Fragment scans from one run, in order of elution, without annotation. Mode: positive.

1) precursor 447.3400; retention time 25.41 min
- 149.0223	999
- 361.0228	389
- 286.9301	183
- 343.0136	170
- 441.8475	165
- 197.8709	122
- 94.0100	121
- 145.0774	116
- 141.9726	115

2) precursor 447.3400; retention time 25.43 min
- 289.0655	999
- 431.1046	778
- 141.0942	684
- 307.1813	380
- 429.2368	259
- 99.1212	185
- 430.0791	100
- 402.2878	89
- 149.0502	87
- 384.2767	66

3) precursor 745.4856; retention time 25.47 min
- 700.4230	999
- 644.3590	888
- 191.0762	532
- 532.2211	320
- 727.4309	280
- 588.3917	244
- 410.1720	180
- 699.6016	169
- 728.5107	165
- 647.6044	153

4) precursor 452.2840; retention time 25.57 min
- 407.2184	999
- 434.3518	359
- 435.3165	248
- 389.2251	177
- 392.3958	66
- 258.2479	51
- 433.4713	43
- 354.3612	39
- 416.3937	38
- 394.2438	35

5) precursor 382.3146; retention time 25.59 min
- 103.0250	999
- 175.0834	635
- 364.2617	613
- 337.3150	317
- 365.3323	123
- 322.3055	63
- 347.1530	58
- 319.2701	49
- 340.3542	49
- 323.3678	40

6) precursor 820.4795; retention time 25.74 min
- 789.4834	999
- 773.4563	576
- 635.5902	263
- 802.4789	180
- 733.5898	86
- 653.4575	66
- 634.6299	45
- 784.4757	45
- 761.4930	38
- 790.4543	38

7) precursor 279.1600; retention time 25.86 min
- 204.9991	999
- 261.1331	338
- 148.9601	227
- 243.2197	93
- 167.0614	90
- 219.1361	81
- 221.2249	69
- 237.1452	56

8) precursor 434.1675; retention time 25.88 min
- 385.0903	999
- 417.1471	306
- 237.0021	259
- 416.3799	228
- 322.8734	167
- 371.2068	90
- 415.3393	83
- 389.2254	67
- 320.8920	52
- 324.9715	42

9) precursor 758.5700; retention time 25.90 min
- 183.9352	999
- 503.0648	530
- 280.9866	461
- 429.0878	281
- 699.4587	203
- 504.1581	95
- 740.7272	93
- 340.9760	86
- 573.4395	82
- 355.0917	70

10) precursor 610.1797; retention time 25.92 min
- 355.0678	999
- 285.0080	297
- 221.0830	260
- 299.0602	168
- 149.0439	158
- 281.0497	151
- 239.0931	125
- 400.9828	96
- 415.0338	90
- 418.9926	57

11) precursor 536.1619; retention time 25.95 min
- 299.0602	999
- 281.0498	794
- 149.0441	581
- 415.0345	452
- 344.9746	226
- 359.0267	143
- 221.0829	137
- 167.0545	123
- 223.0622	105
- 341.0160	98

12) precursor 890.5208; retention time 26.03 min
- 705.5773	999
- 789.4111	791
- 872.5570	611
- 773.5435	381
- 803.5229	340
- 606.3114	250
- 754.6230	165
- 832.7184	130
- 805.6711	130
- 809.3077	115

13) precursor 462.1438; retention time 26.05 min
- 445.1553	999
- 444.4932	144
- 399.3476	77
- 443.3010	77
- 417.3493	50

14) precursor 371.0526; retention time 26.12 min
- 328.9527	999
- 355.0613	332
- 259.0956	266
- 353.1586	234
- 194.9933	200
- 146.9189	95
- 311.1149	89
- 294.9327	89
- 241.1614	86
- 129.0988	77

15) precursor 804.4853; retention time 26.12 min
- 184.0722	999
- 619.5229	173
- 146.9809	118
- 621.4807	117
- 717.4363	103
- 341.3059	55
- 313.2665	53
- 332.0356	37
- 645.1995	36
- 93.0737	34

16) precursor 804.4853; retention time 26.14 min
- 619.5748	999
- 773.4890	465
- 605.5546	346
- 745.5475	288
- 786.4961	272
- 757.5282	140
- 654.5165	87
- 772.5988	84
- 787.6014	80
- 717.5221	77

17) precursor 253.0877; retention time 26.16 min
- 235.1216	999
- 210.9726	792
- 195.0575	570
- 217.1319	290
- 193.0775	185
- 207.2168	97
- 211.9531	66
- 168.9576	65
- 197.1449	65
- 151.1533	65

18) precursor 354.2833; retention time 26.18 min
- 103.0402	999
- 175.0636	710
- 337.2216	361
- 336.3174	99
- 266.9226	81
- 309.2562	35

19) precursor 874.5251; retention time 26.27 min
- 689.6440	999
- 787.5046	364
- 856.5272	287
- 590.3384	136
- 838.6620	99
- 814.5193	81
- 754.6384	67
- 756.5166	65
- 842.6660	53
- 824.5172	49

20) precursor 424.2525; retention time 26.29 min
- 310.9221	999
- 109.0999	771
- 100.1127	724
- 406.2397	658
- 309.9226	638
- 123.1157	632
- 420.2216	623
- 103.9956	604
- 153.9372	594
- 342.7992	542

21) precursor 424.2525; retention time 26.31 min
- 406.3151	999
- 379.2432	546
- 407.3446	515
- 230.2206	182
- 388.3016	171
- 364.2483	160
- 361.3237	158
- 339.1548	112
- 363.3822	98
- 325.2256	85

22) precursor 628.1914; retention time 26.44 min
- 341.2838	999
- 371.0698	995
- 445.0979	421
- 342.3107	340
- 593.0944	331
- 222.9918	319
- 355.0694	166
- 610.4224	151
- 611.3682	129
- 269.2180	75

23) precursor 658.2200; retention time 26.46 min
- 373.0657	999
- 371.0533	524
- 447.0865	484
- 372.0753	385
- 357.0522	352
- 595.1237	336
- 222.9883	241
- 355.0628	203
- 356.0645	150
- 446.0931	135

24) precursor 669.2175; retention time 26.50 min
- 571.3840	999
- 613.3229	913
- 484.4079	726
- 651.5254	693
- 650.6616	390
- 606.5460	388
- 624.3696	352
- 611.4089	301
- 549.4202	300
- 652.5361	288

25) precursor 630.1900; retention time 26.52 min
- 373.1257	999
- 595.1455	823
- 371.2070	701
- 447.1776	519
- 372.1930	439
- 223.0620	339
- 225.0759	260
- 357.1358	244
- 612.6594	180
- 613.4474	171

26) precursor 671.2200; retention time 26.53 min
- 573.5768	999
- 551.6685	662
- 653.5395	593
- 607.5465	567
- 572.6556	510
- 652.6849	429
- 615.4763	406
- 612.6619	372
- 656.0923	368
- 514.2227	361

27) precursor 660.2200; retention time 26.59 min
- 373.0721	999
- 375.0524	563
- 374.0692	438
- 597.1143	381
- 449.0944	349
- 357.0480	304
- 372.1053	286
- 447.1193	275
- 359.0379	219
- 224.9851	210

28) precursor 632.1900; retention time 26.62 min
- 373.1196	999
- 597.1986	699
- 375.1278	465
- 614.4811	413
- 372.0736	353
- 449.0591	336
- 615.2363	285
- 223.0865	241
- 225.0248	231
- 224.0929	177

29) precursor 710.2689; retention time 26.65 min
- 692.5453	999
- 371.1533	965
- 665.7761	891
- 693.4579	872
- 593.1886	488
- 691.7191	460
- 650.3501	456
- 647.7528	414
- 667.4398	413
- 355.1411	409

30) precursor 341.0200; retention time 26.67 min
- 285.2869	999
- 267.2048	724
- 323.3260	545
- 281.3410	538
- 325.1139	273
- 326.0230	268
- 109.0700	264
- 123.1057	212
- 322.3918	200
- 137.0823	197

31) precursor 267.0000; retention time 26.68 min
- 249.2180	999
- 231.1689	304
- 211.1088	225
- 169.0110	215
- 221.1773	152
- 209.0373	134
- 123.1068	128
- 225.0982	123
- 207.0946	123
- 203.1894	93

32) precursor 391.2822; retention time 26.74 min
- 279.0521	999
- 148.9171	976
- 261.0872	590
- 113.0365	528
- 166.9379	208
- 71.0716	206
- 233.0271	174
- 85.0516	108
- 251.1046	97
- 141.0727	96

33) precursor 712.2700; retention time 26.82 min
- 614.4554	999
- 694.4625	930
- 631.3569	922
- 571.5453	716
- 654.3350	620
- 652.5118	580
- 649.5885	543
- 695.2982	515
- 625.3765	396
- 527.4816	388

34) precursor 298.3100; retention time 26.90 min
- 280.3324	999
- 281.1990	450
- 253.2120	371
- 282.0730	173
- 239.2067	142
- 256.1687	104
- 238.2930	81
- 252.2463	75
- 262.2687	68
- 240.1139	64

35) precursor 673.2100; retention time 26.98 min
- 655.4821	999
- 638.3480	502
- 654.6943	328
- 574.6074	279
- 610.4721	265
- 656.4110	246
- 613.3981	236
- 575.5278	200
- 382.2795	197
- 578.1440	190

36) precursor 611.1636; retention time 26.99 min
- 356.0685	999
- 355.0681	675
- 285.0082	295
- 221.0830	279
- 286.0083	212
- 149.0440	188
- 299.0599	155
- 300.0605	155
- 222.0834	152
- 281.0504	140

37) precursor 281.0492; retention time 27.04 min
- 263.1378	999
- 221.1378	519
- 245.1918	259
- 264.0735	171
- 207.0449	114
- 235.2203	106
- 123.0069	83
- 169.0786	70
- 223.1427	68
- 239.0734	56

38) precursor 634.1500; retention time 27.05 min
- 617.4522	999
- 615.5172	700
- 616.5319	606
- 589.6303	286
- 577.4518	270
- 546.2370	254

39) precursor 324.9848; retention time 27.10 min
- 307.1982	999
- 289.1491	192
- 279.1277	179
- 265.1774	173
- 306.2438	163
- 267.2212	143
- 151.0677	111
- 308.2194	101
- 268.2969	71
- 251.2117	71

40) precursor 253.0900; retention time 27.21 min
- 210.9557	999
- 235.1220	954
- 194.9752	532
- 193.0386	232
- 207.1524	203
- 217.1413	201
- 196.9086	104
- 169.0837	85
- 151.1592	74
- 225.1317	70

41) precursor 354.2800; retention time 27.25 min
- 103.0279	999
- 175.0681	719
- 337.2738	327
- 266.9895	117
- 336.4058	102

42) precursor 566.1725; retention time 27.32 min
- 521.2429	999
- 548.5446	507
- 461.1944	276
- 299.0354	273
- 297.1188	260
- 549.5259	249
- 281.0500	232
- 372.1592	202
- 503.2306	192
- 371.1687	166

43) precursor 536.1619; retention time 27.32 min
- 299.0601	999
- 281.0496	824
- 149.0440	581
- 415.0342	490
- 344.9743	241
- 359.0265	169
- 221.0829	130
- 167.0545	125
- 223.0621	103
- 341.0159	91

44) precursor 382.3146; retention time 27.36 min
- 103.0558	999
- 175.0316	502
- 323.1910	363
- 364.2377	358
- 337.2486	248
- 365.2458	141
- 322.2443	79
- 341.2078	69
- 324.2755	64
- 319.2358	50

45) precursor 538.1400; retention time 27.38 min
- 521.0398	999
- 505.0626	379
- 493.4067	104
- 282.9946	102
- 281.0094	84
- 282.0096	41
- 519.6064	38
- 475.4356	36

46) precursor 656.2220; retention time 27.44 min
- 371.0958	999
- 445.1294	384
- 355.0505	348
- 593.0977	243
- 223.0489	229
- 206.9635	73
- 297.0711	48
- 429.1872	42

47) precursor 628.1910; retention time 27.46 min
- 341.2491	999
- 342.2690	310
- 371.0875	202
- 610.4801	198
- 611.4232	99
- 565.4468	92
- 593.1940	84
- 445.0925	83
- 609.5978	80
- 269.2921	80

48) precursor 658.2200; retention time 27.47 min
- 373.1371	999
- 595.1219	624
- 371.1010	550
- 372.1014	531
- 447.1265	521
- 357.0909	374
- 355.0825	263
- 223.0404	246
- 640.6168	225
- 356.1835	192

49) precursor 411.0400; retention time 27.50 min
- 217.0166	999
- 329.2410	330
- 327.0765	55
- 231.0764	52
- 175.0145	39
- 104.9919	34

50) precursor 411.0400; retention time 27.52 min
- 216.9210	999
- 355.1483	344
- 329.2390	185
- 393.1887	87

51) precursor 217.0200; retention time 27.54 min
- 173.0001	999
- 157.0296	962
- 199.1032	806
- 155.0185	743
- 175.9814	466
- 175.1115	237
- 147.1728	134
- 129.0912	130
- 157.9583	127
- 111.1108	125

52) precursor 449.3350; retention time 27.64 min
- 431.3065	999
- 433.2142	216
- 404.3518	214
- 432.3797	189
- 393.2014	178
- 389.3688	170
- 391.4343	160
- 386.3559	105
- 413.4140	79
- 291.2840	69

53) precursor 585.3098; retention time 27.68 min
- 567.4004	999
- 194.9485	684
- 540.3138	509
- 568.4669	300
- 566.7409	281
- 522.4110	200
- 497.4277	171
- 525.3767	171
- 504.4545	155
- 527.2667	114

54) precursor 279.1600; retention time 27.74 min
- 205.0424	999
- 166.9820	772
- 261.1897	434
- 148.9844	360
- 243.2088	127
- 221.1268	62
- 262.0844	58
- 233.2908	43
- 151.1025	40
- 219.0961	33

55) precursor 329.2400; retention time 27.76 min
- 252.9606	999
- 250.9410	602
- 311.1060	440
- 255.1526	165
- 312.1794	130
- 284.1255	100
- 176.9553	99
- 183.0945	92
- 175.0223	84
- 293.1900	84

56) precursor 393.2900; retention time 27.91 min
- 281.1250	999
- 148.9388	711
- 149.9448	666
- 280.1203	633
- 150.9821	450
- 113.0519	381
- 375.2954	332
- 114.0928	244
- 263.1039	170
- 154.9374	170

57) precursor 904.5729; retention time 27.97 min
- 817.4659	999
- 465.2337	246
- 184.0721	208
- 818.4729	132
- 511.2130	123
- 720.6628	70
- 529.9743	70
- 290.8317	69
- 645.1483	68
- 348.7899	68

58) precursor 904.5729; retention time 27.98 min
- 817.5308	999
- 886.7424	580
- 818.6012	353
- 887.7534	315
- 845.6273	198
- 819.7722	142
- 719.7927	138
- 800.6598	132
- 856.1801	103
- 630.3671	92

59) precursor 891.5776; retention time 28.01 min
- 873.5150	999
- 706.6693	831
- 861.6021	611
- 607.1943	488
- 219.1228	367
- 506.2965	367
- 507.3874	358
- 831.6716	339
- 770.5648	334
- 524.4091	328

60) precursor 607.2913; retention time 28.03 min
- 413.2532	999
- 323.1662	201
- 216.9442	133
- 589.4747	101
- 588.5419	78
- 413.9674	50

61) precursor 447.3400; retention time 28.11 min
- 289.0468	999
- 431.1296	860
- 141.0529	724
- 307.1057	371
- 429.3373	337
- 99.1340	190
- 85.1048	130
- 329.2461	118
- 430.3488	101
- 402.3298	90

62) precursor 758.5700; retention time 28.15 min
- 183.9958	999
- 281.0421	386
- 503.1402	366
- 699.6306	202
- 429.0682	197
- 740.5145	127
- 758.5757	97
- 504.2374	72
- 726.5604	61
- 698.6710	60

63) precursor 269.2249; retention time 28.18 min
- 251.2173	999
- 233.2330	176
- 213.2358	136
- 227.2007	115
- 175.1049	88
- 123.0812	75
- 252.0627	72
- 199.1490	71
- 109.1317	58
- 187.1969	57

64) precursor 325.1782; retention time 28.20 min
- 307.2321	999
- 280.2177	106
- 279.3155	106
- 289.1788	101
- 267.1960	88
- 265.1594	85
- 283.1631	72
- 208.9950	70
- 293.2654	68
- 281.2850	53

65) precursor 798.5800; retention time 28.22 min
- 613.5566	999
- 780.5598	827
- 657.5195	575
- 798.5801	528
- 739.4957	242
- 327.2894	174
- 435.3195	169
- 740.5225	131
- 762.6160	120
- 781.3510	96

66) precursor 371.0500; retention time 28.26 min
- 259.1720	999
- 328.9789	828
- 241.1275	311
- 128.9960	274
- 146.9827	241
- 195.0034	209
- 353.1505	202
- 355.0671	195
- 311.0442	120
- 294.9390	99

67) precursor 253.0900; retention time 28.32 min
- 235.1536	999
- 210.9755	872
- 194.9828	608
- 217.1438	336
- 193.1215	288
- 177.2002	88
- 197.1048	77
- 225.0942	63
- 123.0868	58
- 175.1382	56

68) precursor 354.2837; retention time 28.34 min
- 103.0581	999
- 175.0450	782
- 337.2221	351
- 336.3545	107
- 266.9890	46
- 309.2108	39

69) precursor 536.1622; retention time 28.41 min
- 299.0603	999
- 281.0498	800
- 149.0441	595
- 415.0345	397
- 344.9745	262
- 359.0268	138
- 221.0833	119
- 167.0545	114
- 341.0163	107
- 223.0623	97

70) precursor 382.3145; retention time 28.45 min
- 103.0946	999
- 364.2836	529
- 175.1712	400
- 337.2414	377
- 323.2978	235
- 365.3333	214
- 322.2639	80
- 123.1431	53
- 308.2098	40
- 338.2670	38

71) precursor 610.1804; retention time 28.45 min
- 355.0680	999
- 221.0831	277
- 285.0081	272
- 299.0602	184
- 149.0441	162
- 281.0498	138
- 239.0936	115
- 400.9830	104
- 415.0343	81
- 418.9927	68

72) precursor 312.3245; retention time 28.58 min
- 294.2021	999
- 295.1209	784
- 267.1860	636
- 183.0930	317
- 284.3070	175
- 256.1450	170
- 252.2462	149
- 277.1827	127
- 239.1311	114
- 254.1802	108

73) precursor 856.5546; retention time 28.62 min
- 769.4698	999
- 184.0722	681
- 485.2009	566
- 465.2325	437
- 142.9473	106
- 124.9366	105
- 463.2166	91
- 305.9791	56
- 124.9989	40

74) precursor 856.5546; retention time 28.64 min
- 769.5371	999
- 671.5939	218
- 838.6362	146
- 770.4197	71
- 572.3333	40

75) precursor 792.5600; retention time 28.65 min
- 184.0722	999
- 607.5535	350
- 509.2043	137
- 465.2324	126
- 605.5533	67
- 606.5558	65
- 651.5170	53
- 109.1009	36
- 442.7730	33
- 723.3917	31

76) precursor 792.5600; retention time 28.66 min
- 607.5804	999
- 606.5992	192
- 605.5627	167
- 651.6240	89
- 774.4724	77

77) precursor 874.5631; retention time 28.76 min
- 689.6951	999
- 787.5842	427
- 856.6693	404
- 856.0502	82
- 857.6831	75
- 770.6335	74
- 815.4969	68
- 786.6407	64
- 590.2477	60
- 838.5764	54

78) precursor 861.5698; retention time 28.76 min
- 219.1730	999
- 163.1108	812
- 107.0486	548
- 207.9968	167
- 498.2216	85
- 380.1800	72
- 120.9655	69
- 184.0724	67
- 486.2185	60
- 213.0896	58

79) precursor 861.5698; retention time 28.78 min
- 592.2670	999
- 648.2245	202
- 498.2130	114
- 676.5970	79
- 774.6942	60
- 486.1801	60
- 219.1017	58
- 787.3535	33
- 704.2953	31
- 643.5664	30

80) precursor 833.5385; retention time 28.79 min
- 163.1108	999
- 219.1729	761
- 107.0486	659
- 486.2205	283
- 498.2207	277
- 592.2604	187
- 213.0896	178
- 184.0722	146
- 746.4751	124
- 380.1790	123

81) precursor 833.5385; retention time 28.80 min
- 648.2326	999
- 592.2646	914
- 704.4149	288
- 747.5419	154
- 649.2358	87
- 703.7712	78
- 746.5444	69
- 745.6246	45
- 355.0587	44
- 219.1819	31

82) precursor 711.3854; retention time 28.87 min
- 653.3477	999
- 693.5055	507
- 613.6042	137
- 526.4824	135
- 650.5514	88
- 654.4312	82
- 425.4964	73
- 651.5803	71
- 177.0274	60
- 444.8886	60

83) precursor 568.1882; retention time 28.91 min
- 519.0844	999
- 371.0623	422
- 523.3677	170
- 550.4188	141
- 505.5603	95
- 551.3577	61
- 508.4483	31

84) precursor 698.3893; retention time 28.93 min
- 557.5896	999
- 680.4420	766
- 600.6417	605
- 653.4698	343
- 635.5714	318
- 681.3737	231
- 369.1183	213
- 574.6074	203
- 642.4274	173
- 295.0929	148

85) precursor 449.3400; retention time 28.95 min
- 431.3238	999
- 433.1067	300
- 393.1402	244
- 404.2401	213
- 432.2459	160
- 389.3408	132
- 391.4073	126
- 392.2153	116
- 403.3455	108
- 386.2648	96

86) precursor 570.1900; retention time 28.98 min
- 521.1166	999
- 373.1373	210
- 552.2733	127
- 371.1739	68
- 553.4297	62
- 372.2761	57
- 311.2939	38
- 525.1699	37
- 505.4195	31

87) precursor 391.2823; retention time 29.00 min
- 279.1063	999
- 148.9383	955
- 113.0525	324
- 166.9648	195
- 261.0875	160
- 233.0734	43
- 373.2891	38

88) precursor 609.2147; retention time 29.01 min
- 590.5320	999
- 591.4830	410
- 551.4890	148
- 549.3710	106
- 563.5398	97
- 354.2386	83
- 592.3775	81
- 564.4825	80
- 550.6175	65
- 572.5286	60

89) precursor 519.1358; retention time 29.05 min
- 299.0600	999
- 149.0439	772
- 281.0495	770
- 344.9746	374
- 415.0344	238
- 167.0543	130
- 359.0266	89
- 221.0835	84
- 326.9648	82
- 341.0173	81

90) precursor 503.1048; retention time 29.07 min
- 149.0440	999
- 299.0600	720
- 281.0495	587
- 344.9743	442
- 415.0342	350
- 221.0829	197
- 167.0543	194
- 359.0263	192
- 326.9636	131
- 341.0162	117

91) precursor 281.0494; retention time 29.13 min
- 263.2429	999
- 221.2052	231
- 245.2244	182
- 222.9163	150
- 253.1526	92
- 235.1382	77
- 264.1376	57
- 151.0811	57
- 239.1126	55
- 155.1191	55

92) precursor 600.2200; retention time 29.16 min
- 523.1375	999
- 373.1224	186
- 375.0791	180
- 522.0641	130
- 374.1141	92
- 507.1517	81
- 582.4907	37

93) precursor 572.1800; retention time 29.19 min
- 523.2591	999
- 375.0992	222
- 372.9974	171
- 554.4449	170
- 555.3546	157
- 509.5067	109
- 527.5463	102
- 372.2124	81
- 407.6979	78
- 522.2063	76

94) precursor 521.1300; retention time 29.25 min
- 505.0824	999
- 282.9894	320
- 280.9926	247
- 281.9662	110
- 503.3492	80
- 502.4081	78
- 504.2963	56

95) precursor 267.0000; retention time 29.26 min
- 249.1754	999
- 211.2128	168
- 231.2086	166
- 122.9602	139
- 169.0559	102
- 207.1461	90
- 151.0836	70
- 209.1624	58
- 248.1897	54
- 250.0338	51

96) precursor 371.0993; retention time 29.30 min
- 195.0348	999
- 285.0080	280
- 116.9674	234
- 355.0680	144
- 268.9484	82
- 310.9952	76
- 329.0053	53
- 266.9977	41

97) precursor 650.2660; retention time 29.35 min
- 632.5890	999
- 605.6338	595
- 366.3557	298
- 614.6345	252
- 587.3820	230
- 633.5300	199
- 465.4778	189
- 631.8478	157
- 569.4133	111
- 573.4929	104

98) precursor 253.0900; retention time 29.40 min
- 235.1442	999
- 210.9660	902
- 195.0151	645
- 217.1826	235
- 193.0468	211
- 207.2494	170
- 169.0421	150
- 197.1676	96
- 179.1131	88
- 151.1253	66

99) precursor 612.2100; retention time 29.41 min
- 357.0816	999
- 355.0688	731
- 356.0798	401
- 594.4729	176
- 579.0786	107
- 549.5647	105
- 595.3754	79
- 373.1353	72
- 281.1688	68
- 531.5219	66

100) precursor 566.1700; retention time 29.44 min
- 548.4375	999
- 521.1353	993
- 547.5903	257
- 184.0897	240
- 549.3690	159
- 372.1209	146
- 281.0721	115
- 297.1572	106
- 299.0995	96
- 503.4324	92

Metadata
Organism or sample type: Mus musculus
Mass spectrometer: LTQ Orbitrap Velos
This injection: material: lung; method: lipidomics LC-MS/MS positive mode, LTQ Orbitrap Velos; time: 2 days
Data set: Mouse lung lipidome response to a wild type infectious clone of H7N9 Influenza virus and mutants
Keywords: omics, lipidomics, H7N9
